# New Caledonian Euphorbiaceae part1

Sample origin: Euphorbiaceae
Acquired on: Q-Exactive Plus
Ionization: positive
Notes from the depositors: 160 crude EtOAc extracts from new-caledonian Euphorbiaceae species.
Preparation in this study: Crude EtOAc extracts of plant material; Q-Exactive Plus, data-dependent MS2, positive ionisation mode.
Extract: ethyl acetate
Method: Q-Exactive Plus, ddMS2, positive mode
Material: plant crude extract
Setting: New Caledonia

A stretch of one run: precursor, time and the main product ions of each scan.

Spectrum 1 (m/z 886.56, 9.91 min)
549.2502 100
531.2392 97
609.2706 90
503.2446 88
591.2603 66
559.2341 61
521.2593 43
475.2119 35
515.2453 33
548.2405 31
547.2336 28
550.2574 20
608.2620 18
577.2448 17
485.2340 17
477.2256 15
563.2657 14
535.2303 13
536.2413 12
533.2598 11
541.2241 10
607.2548 10
502.2368 10
476.2133 9
517.2223 8
459.2171 8
579.2630 8
593.2663 8

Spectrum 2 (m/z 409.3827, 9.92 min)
95.0858 100
109.1013 67
137.1322 60
81.0703 54
123.1168 41
121.1013 32
107.0857 31
135.1166 24
163.1475 22
149.1326 22
69.0704 18
133.1011 16
161.1324 14
189.1635 14
67.0547 14
177.1636 13
175.1479 12
191.1795 11
203.1787 11
147.1167 11
97.1016 11
119.0856 11
217.1942 10
83.0859 6
111.1166 6
271.2415 5
55.0548 5
231.2101 5

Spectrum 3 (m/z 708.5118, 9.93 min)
495.2661 100
439.2035 49
496.2698 28
551.3293 12
440.2072 12
383.1405 10
57.0706 6
497.2722 4
552.3338 3
384.1439 3

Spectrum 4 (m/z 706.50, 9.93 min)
495.2662 100
439.2035 49
496.2697 13
551.3298 12
383.1410 11
440.2065 5
57.0707 5

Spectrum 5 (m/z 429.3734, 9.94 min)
165.0910 100
57.0706 16
163.1115 15
191.1067 13
205.1223 13
71.0861 13
177.0909 12
149.0960 10
164.0832 9
85.1016 8
95.0858 6
175.1118 6
219.1378 5
81.0704 5
166.0943 5
109.1014 4
69.0705 4
187.1119 3
201.1273 3

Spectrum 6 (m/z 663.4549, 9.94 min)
439.2032 100
495.2658 95
383.1406 43
57.0706 12
440.2065 10
496.2697 10
327.0777 9
384.1430 3
551.3288 3

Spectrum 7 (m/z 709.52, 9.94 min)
495.2659 100
439.2032 55
496.2694 51
440.2069 21
383.1407 14
551.3281 10
497.2724 8
57.0700 6
552.3323 6
384.1436 4
441.2093 4

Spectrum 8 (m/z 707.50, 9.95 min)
495.2660 100
439.2035 54
496.2696 28
383.1406 14
440.2068 13
551.3287 11
57.0706 6
552.3310 3

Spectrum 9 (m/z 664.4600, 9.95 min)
439.2030 100
495.2657 83
383.1405 51
440.2065 48
496.2691 48
57.0700 18
384.1441 16
327.0774 14
497.2740 4
328.0817 3
441.2094 3

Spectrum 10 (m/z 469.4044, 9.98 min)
469.4041 100
315.2682 16
177.1638 15
121.1014 11
95.0859 10
135.1170 9
109.1015 7
107.0859 7
81.0704 7
123.1170 7
275.2365 6
137.1321 5
175.1479 4
69.0705 4
133.1014 4
161.1321 3
93.0702 3
149.1327 3
177.1277 3
189.1639 3
269.2272 3
83.0860 3
119.0858 3
331.2643 2
287.2371 2
423.3625 2
163.1118 2
187.1485 2

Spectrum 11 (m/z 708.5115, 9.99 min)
495.2660 100
439.2033 49
496.2692 31
551.3282 14
440.2070 14
383.1404 12
57.0706 6
552.3309 5
497.2719 4

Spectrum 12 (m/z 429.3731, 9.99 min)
165.0910 100
57.0706 17
163.1117 16
177.0910 14
71.0861 13
205.1222 13
191.1065 11
149.0960 10
164.0832 10
85.1016 7
95.0860 6
175.1116 6
219.1379 5
81.0704 5
166.0943 5
109.1014 5
69.0704 4
83.0860 3
137.0962 3

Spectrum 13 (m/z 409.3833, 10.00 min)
95.0859 100
109.1014 71
137.1325 55
81.0704 47
123.1169 37
121.1013 37
149.1325 37
107.0858 31
135.1168 29
69.0704 23
231.2103 20
147.1169 18
203.1796 17
161.1324 16
111.1171 16
163.1482 16
133.1012 15
271.2422 15
175.1481 14
245.2262 14
191.1793 14
177.1637 13
119.0855 13
409.3830 13
83.0860 12
217.1953 11
189.1637 11
97.1015 11

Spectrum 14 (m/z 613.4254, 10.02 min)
119.0856 100
95.0859 100
107.0858 90
121.1012 87
93.0702 84
81.0703 63
109.1013 61
145.1011 58
105.0701 54
55.0549 54
69.0704 53
157.1010 44
133.1012 44
147.1166 42
135.1166 39
83.0859 36
159.1166 34
171.1165 31
95.0495 30
181.1224 27
67.0547 27
123.1170 26
131.0854 26
169.1008 24
91.0546 24
197.1323 24
143.0856 23
209.1321 22

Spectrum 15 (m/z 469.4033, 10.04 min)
469.4042 100
315.2676 16
95.0859 16
135.1169 16
177.1639 15
121.1014 14
109.1012 13
81.0704 12
107.0860 8
69.0704 8
123.1167 7
275.2362 6
149.1325 6
93.0700 5
260.2368 5
119.0856 5
175.1479 5
147.1168 5
137.1325 4
83.0859 4
243.2094 4
133.1014 3
57.0704 2
189.1631 2
161.1324 2
316.2717 2
177.1266 2
105.0701 2

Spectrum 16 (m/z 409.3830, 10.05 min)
95.0858 100
109.1013 71
137.1323 61
81.0703 57
121.1012 40
123.1168 39
149.1322 30
135.1167 28
107.0857 26
231.2104 20
69.0704 19
147.1165 18
271.2420 17
111.1169 17
203.1791 17
191.1791 17
177.1636 15
163.1480 15
119.0855 15
161.1321 14
133.1010 14
175.1481 12
93.0702 12
205.1949 11
217.1945 11
259.2413 11
245.2262 10
409.3823 10

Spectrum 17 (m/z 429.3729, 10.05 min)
165.0909 100
57.0705 18
163.1115 17
205.1220 14
71.0860 14
177.0910 14
191.1065 14
149.0959 10
164.0829 7
85.1016 7
95.0858 7
175.1115 6
81.0702 6
219.1376 5
69.0704 5
166.0941 4
109.1014 4
83.0859 4
201.1268 4

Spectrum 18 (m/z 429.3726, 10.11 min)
165.0908 100
57.0705 17
163.1114 15
191.1064 14
71.0860 14
205.1221 14
177.0907 12
164.0829 11
149.0958 10
85.1015 8
95.0857 6
175.1115 6
81.0702 6
219.1377 6
109.1014 5
166.0944 4
83.0860 3
69.0705 3
201.1275 3

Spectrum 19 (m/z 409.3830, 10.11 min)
95.0858 100
109.1013 82
137.1324 48
81.0703 46
123.1169 38
121.1011 33
135.1166 27
149.1324 27
107.0856 24
69.0704 21
163.1476 21
203.1794 19
161.1323 17
147.1166 16
111.1170 15
231.2099 15
205.1944 15
191.1799 14
133.1008 13
177.1639 13
189.1637 12
409.3819 12
83.0859 11
97.1014 10
93.0701 10
175.1482 10
217.1949 9
119.0856 9

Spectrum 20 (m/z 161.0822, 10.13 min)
161.0820 100
120.0556 65
121.0635 49
93.0450 29
79.0295 24
134.0710 18
68.0499 14
64.0668 13
80.0373 11
105.0701 9
119.0855 8
138.0659 7
96.0445 7
133.1011 6
95.0605 6
133.0633 5
107.0605 5
119.0604 5
54.0344 4
135.0666 4
66.0343 4
67.0296 4
92.0497 2

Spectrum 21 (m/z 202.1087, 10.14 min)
161.0820 100
120.0556 15
202.1093 11
79.0295 6
179.0921 5
93.0452 5
121.0639 4
162.0866 4
134.0714 4
145.1009 3
68.0499 3

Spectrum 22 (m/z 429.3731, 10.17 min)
165.0909 100
57.0705 16
163.1115 15
71.0861 13
177.0909 13
205.1220 13
191.1066 12
149.0959 10
164.0831 9
85.1015 8
95.0858 6
81.0703 6
166.0942 6
219.1376 6
175.1117 5
109.1013 5
69.0704 4
201.1273 3
187.1116 3
83.0859 3

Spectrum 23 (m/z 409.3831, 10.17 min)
109.1013 100
95.0858 96
123.1168 46
137.1324 46
81.0703 44
121.1012 32
149.1322 31
135.1167 27
69.0704 26
107.0857 23
147.1165 23
203.1794 22
217.1947 20
111.1170 19
161.1320 18
205.1948 18
133.1010 17
191.1794 15
163.1478 15
409.3823 14
231.2102 13
97.1015 13
83.0858 13
119.0857 12
93.0702 11
175.1475 11
177.1638 9
257.2259 9

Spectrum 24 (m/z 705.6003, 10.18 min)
705.6015 100
64.0304 24
495.2660 3
395.1737 2
200.7834 2
347.8614 2
55.0628 1
201.2442 1

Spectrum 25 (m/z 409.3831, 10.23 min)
95.0858 100
109.1013 79
137.1324 52
81.0703 52
123.1168 42
121.1012 37
149.1323 34
135.1167 33
107.0857 30
163.1480 25
69.0704 23
161.1323 19
231.2104 19
203.1794 19
191.1794 18
111.1169 18
175.1479 18
147.1166 18
133.1010 17
177.1636 17
217.1948 15
271.2416 15
409.3824 14
97.1015 13
83.0860 13
93.0702 12
67.0547 12
119.0855 12

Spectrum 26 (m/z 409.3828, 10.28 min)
95.0860 100
137.1326 67
109.1015 62
81.0704 56
121.1014 36
123.1170 35
149.1325 33
231.2110 28
135.1169 23
107.0859 23
69.0705 23
271.2421 18
163.1482 16
111.1171 15
177.1638 15
147.1168 14
161.1325 14
409.3828 13
133.1012 13
203.1798 12
175.1481 12
191.1795 11
64.0177 11
119.0857 11
83.0861 10
259.2415 10
217.1950 10
257.2261 10

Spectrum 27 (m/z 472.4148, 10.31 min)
454.4040 100
472.4148 89
81.0702 29
455.4081 23
58.0293 16
159.1167 15
147.1165 14
60.0448 13
95.0857 12
109.1013 12
395.3669 11
85.1014 11
69.0703 8
145.1011 6
149.1322 6
93.0703 5
111.1168 5
133.1005 5
135.1166 5
105.0700 5
123.1169 5
161.1327 5
121.1010 5
397.3839 5
83.0859 4
71.0860 4
173.1323 4
437.3784 4

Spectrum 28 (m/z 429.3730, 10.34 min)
165.0909 100
57.0706 18
163.1116 15
191.1066 14
71.0861 14
205.1222 13
177.0909 12
149.0960 10
95.0859 9
85.1016 9
164.0832 8
109.1014 7
219.1376 6
81.0704 6
175.1116 5
166.0942 4
69.0705 4
83.0859 4
187.1113 3
311.2953 3
97.1016 3

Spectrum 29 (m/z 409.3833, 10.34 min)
95.0859 100
109.1014 67
137.1324 55
81.0704 52
121.1012 39
123.1170 36
135.1168 31
149.1324 30
107.0857 28
231.2101 24
69.0705 24
163.1479 20
191.1793 16
133.1012 15
111.1169 15
271.2418 15
177.1636 14
119.0858 14
161.1322 13
409.3836 13
147.1164 13
83.0860 12
203.1798 11
175.1483 10
217.1949 9
257.2261 9
97.1015 9
93.0701 9

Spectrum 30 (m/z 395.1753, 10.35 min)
98.0968 100
311.1170 51
182.1540 15
312.1196 5
145.1012 5
159.1171 5
95.0858 4
57.0704 4
69.0704 4
81.0702 4
107.0858 4
147.1166 4
133.1010 3

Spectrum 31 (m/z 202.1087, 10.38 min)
161.0820 100
120.0555 17
202.1085 13
93.0450 6
179.0928 5
162.0865 5
79.0295 5
134.0712 5
121.0634 4
119.0607 3
145.1010 3

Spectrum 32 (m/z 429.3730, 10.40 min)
165.0907 100
57.0705 16
163.1115 14
71.0860 14
177.0907 13
191.1061 13
205.1220 13
164.0829 9
149.0958 9
85.1015 8
95.0858 7
109.1014 7
81.0702 6
175.1114 6
219.1376 5
69.0704 5
64.0724 5
166.0943 4
137.0961 3
201.1269 3
83.0859 3

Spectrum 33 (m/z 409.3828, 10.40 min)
95.0858 100
109.1013 85
137.1323 57
81.0703 57
121.1011 40
135.1168 38
123.1169 36
107.0856 34
149.1326 33
69.0703 25
163.1475 23
231.2114 21
133.1008 20
161.1321 20
147.1165 19
409.3813 17
119.0855 16
191.1789 16
271.2409 16
203.1792 15
177.1634 15
217.1948 15
175.1480 14
111.1170 14
97.1014 13
189.1633 11
205.1948 11
83.0858 11

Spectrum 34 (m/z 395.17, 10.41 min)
98.0967 100
311.1167 50
182.1537 16
145.1008 4
95.0856 4
81.0702 4
312.1187 4
159.1168 4
109.1012 4
133.1008 4
57.0704 4
69.0704 3

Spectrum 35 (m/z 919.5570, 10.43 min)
491.2442 100
563.2656 80
519.2797 73
477.2697 55
503.2455 50
518.2308 49
535.2640 47
475.2108 34
531.2405 25
549.2492 22
506.2653 22
505.2621 22
492.2487 21
504.2537 20
515.2405 18
420.2307 18
651.2811 18
460.2254 17
521.2106 17
433.2412 13
520.2759 12
545.2529 12
485.2338 12
452.2205 11
591.2570 11
573.2480 11
536.2478 11
434.2444 10

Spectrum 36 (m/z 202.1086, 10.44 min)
161.0820 100
120.0557 12
202.1086 11
179.0928 6
93.0450 5
121.0638 4
134.0712 4
162.0868 4
79.0294 3

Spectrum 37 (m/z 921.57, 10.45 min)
492.2476 100
564.2688 81
491.2429 71
478.2732 60
520.2856 59
536.2653 39
504.2502 38
535.2740 37
563.2641 35
476.2094 34
519.2762 33
503.2427 33
518.2286 33
506.2678 32
505.2577 31
493.2511 31
565.2711 29
507.2753 27
519.2270 26
532.2422 23
477.2654 20
475.2040 20
516.2493 19
461.2331 18
531.2403 18
421.2339 17
550.2490 17
652.2810 17

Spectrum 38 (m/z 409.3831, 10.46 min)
95.0859 100
109.1013 78
81.0704 55
137.1323 48
121.1014 40
123.1168 39
107.0859 32
149.1322 32
135.1172 31
69.0703 19
163.1481 15
217.1952 14
231.2090 13
191.1793 9
257.2246 9
93.0701 9
57.0704 9
119.0857 9
133.1010 9
111.1169 8
147.1168 8
189.1631 8
161.1326 8
203.1804 8
67.0547 7
83.0858 7
271.2404 7
55.0548 7

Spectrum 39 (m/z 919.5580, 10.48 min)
491.2442 100
563.2652 73
519.2787 68
477.2704 47
503.2450 44
518.2308 42
535.2645 40
475.2100 27
492.2487 24
504.2518 23
505.2630 21
506.2682 19
531.2387 19
549.2479 18
420.2295 17
515.2421 16
651.2805 16
521.2097 15
448.2711 13
452.2202 13
564.2686 12
507.2800 12
460.2231 12
534.2665 11
485.2355 10
476.2174 10
604.2651 10
607.2547 10

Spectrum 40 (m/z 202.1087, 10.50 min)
161.0820 100
120.0557 17
202.1088 12
93.0451 7
179.0929 7
121.0634 5
162.0869 4
79.0295 4
119.0604 4

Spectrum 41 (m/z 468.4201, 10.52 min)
81.0703 100
69.0704 73
95.0859 63
84.0812 56
109.1014 41
468.4216 37
93.0704 27
135.1170 26
107.0857 24
121.1012 22
123.1173 19
67.0549 19
152.1429 17
119.0853 16
149.1325 14
133.1013 14
137.1325 14
96.0812 13
60.0450 13
105.0702 12
147.1169 12
450.4072 11
79.0548 11
108.0810 10
70.0657 10
55.0550 10
126.0916 9
110.0968 9

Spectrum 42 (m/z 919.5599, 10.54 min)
518.2310 100
491.2449 78
563.2657 74
503.2459 59
535.2626 44
475.2110 41
519.2725 36
477.2635 32
651.2803 30
420.2309 28
504.2484 23
549.2473 22
536.2322 22
452.2202 22
531.2383 22
521.2159 22
476.2066 20
505.2617 19
460.2243 18
492.2462 17
506.2647 15
507.2737 14
545.2507 13
515.2437 12
448.2233 11
477.2220 11
564.2676 11
95.0861 10

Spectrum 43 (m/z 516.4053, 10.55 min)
204.1745 100
236.2006 44
484.3785 27
81.0703 26
165.1511 25
121.1011 22
107.0858 21
119.0857 21
272.2373 20
190.1595 19
346.2717 19
105.0698 17
498.3947 11
95.0860 11
69.0704 10
93.0700 10
109.1013 10
133.1010 9
135.1168 9
332.2594 9
122.0966 8
384.3221 8
147.1169 8
161.1320 8
150.1276 8
205.1783 8
466.3734 7
124.1126 7

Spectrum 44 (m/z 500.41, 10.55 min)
150.1277 100
204.1747 85
108.0811 50
69.0704 45
107.0858 37
81.0705 36
500.4141 36
133.1017 32
95.0859 27
93.0702 26
468.3821 24
109.1016 23
121.1012 23
481.3874 23
147.1164 21
482.3979 21
135.1167 19
205.1779 18
424.3565 11
123.1171 10
119.0861 9
272.2374 9
165.1509 9
58.0659 9
110.0966 8
236.2018 8
483.3972 7
173.1328 7

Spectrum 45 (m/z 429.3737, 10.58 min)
165.0910 100
57.0706 15
163.1116 14
205.1221 13
164.0832 12
71.0861 12
191.1066 10
149.0959 9
177.0912 9
85.1017 7
95.0858 6
64.0141 6
175.1118 5
81.0704 5
219.1383 5
69.0705 4
109.1014 4
166.0941 4

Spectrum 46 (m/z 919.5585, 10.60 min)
518.2310 100
531.2392 65
503.2447 58
491.2438 55
563.2654 54
475.2118 39
535.2364 32
559.2323 31
591.2586 31
535.2617 30
519.2709 28
651.2809 27
477.2628 27
504.2514 25
420.2292 24
515.2424 22
452.2197 22
521.2132 21
460.2257 20
485.2323 20
549.2466 20
476.2052 16
434.2456 15
532.2444 14
536.2350 13
564.2715 13
492.2527 13
545.2557 12

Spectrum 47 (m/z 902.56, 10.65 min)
460.2253 100
492.2519 70
519.2389 62
825.5311 59
459.2171 33
505.2209 31
473.2335 25
635.2863 24
520.2460 23
533.2546 22
591.2595 21
547.2737 21
515.2447 17
461.2335 17
593.2749 15
575.2665 14
503.2453 14
606.2842 14
531.2387 13
885.5504 11
809.5351 9
487.2458 9
703.3489 8
485.2357 7
545.2578 7
477.2259 6
548.2798 6
592.2670 6

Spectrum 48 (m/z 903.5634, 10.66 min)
460.2248 100
492.2516 71
519.2384 55
825.5309 44
461.2306 32
505.2212 32
520.2440 29
459.2168 26
533.2548 22
635.2859 22
547.2714 20
473.2334 18
593.2753 16
826.5339 16
606.2838 14
515.2446 13
493.2549 12
591.2595 11
531.2392 11
575.2639 10
548.2773 10
503.2442 9
885.5554 7
703.3477 6
487.2484 6
809.5355 6
506.2215 5
636.2878 5

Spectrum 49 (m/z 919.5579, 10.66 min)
531.2386 100
559.2335 50
591.2596 43
515.2433 29
503.2435 29
485.2329 22
532.2419 19
476.2603 16
504.2498 15
513.2285 15
659.2858 11
592.2639 10
560.2369 9
477.2682 8
541.2224 8
459.2165 7
599.2655 7
460.2254 6
516.2478 6
627.2586 5
518.2299 4
514.2324 4
475.2038 3
545.2517 3
473.2343 3

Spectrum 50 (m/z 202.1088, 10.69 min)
161.0821 100
120.0558 19
202.1087 16
64.0477 11
179.0929 8
79.0294 7
93.0450 6
134.0713 5
121.0635 5
175.0980 4
114.9564 3
162.0878 3
119.0607 3

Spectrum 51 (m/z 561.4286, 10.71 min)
561.4288 100
530.1385 2
53.9779 2
65.0502 2
81.0700 2
501.3069 2
544.6716 2
181.0261 2
119.8563 2
